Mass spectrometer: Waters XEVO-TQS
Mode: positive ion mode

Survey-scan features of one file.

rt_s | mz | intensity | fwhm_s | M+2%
323 | 180.983 | 1.2e7 | 92 | -
323 | 267.986 | 8.7e6 | 57 | -
323 | 334.756 | 8.3e6 | 104 | -
323 | 488.005 | 6.2e6 | 22 | -
326 | 459.839 | 1.3e7 | 168 | -
326 | 140.329 | 1.0e7 | 95 | -
326 | 326.305 | 7.3e6 | 32 | -
326 | 488.069 | 7.0e6 | 32 | -
326 | 488.517 | 6.6e6 | 25 | -
326 | 760.107 | 6.3e6 | 35 | -
329 | 180.855 | 1.2e7 | 95 | -
329 | 570.131 | 8.3e6 | 38 | -
329 | 268.050 | 7.0e6 | 92 | -
329 | 387.760 | 6.9e6 | 25 | -
332 | 388.592 | 1.1e7 | 208 | -
332 | 305.628 | 9.9e6 | 258 | -
332 | 759.019 | 9.7e6 | 149 | -
332 | 460.031 | 9.0e6 | 101 | -
332 | 268.306 | 7.3e6 | 57 | -
332 | 753.770 | 6.9e6 | 19 | -
332 | 487.941 | 6.8e6 | 79 | -
332 | 666.656 | 6.4e6 | 35 | -
332 | 799.023 | 6.2e6 | 28 | -
335 | 240.330 | 1.4e7 | 202 | -
335 | 570.515 | 7.7e6 | 38 | -
335 | 750.698 | 6.7e6 | 19 | -
335 | 760.235 | 6.5e6 | 25 | -
335 | 240.586 | 6.0e6 | 41 | -
339 | 388.528 | 1.3e7 | 177 | -
339 | 240.522 | 9.7e6 | 161 | -
339 | 268.114 | 8.7e6 | 174 | -
339 | 402.548 | 8.6e6 | 240 | -
339 | 460.223 | 8.0e6 | 146 | -
339 | 750.890 | 6.0e6 | 28 | -
342 | 750.954 | 7.6e6 | 41 | -
342 | 684.514 | 7.3e6 | 136 | -
345 | 487.813 | 1.0e7 | 152 | -
345 | 516.746 | 6.8e6 | 22 | -
345 | 754.602 | 6.3e6 | 32 | -
348 | 684.835 | 8.6e6 | 111 | -
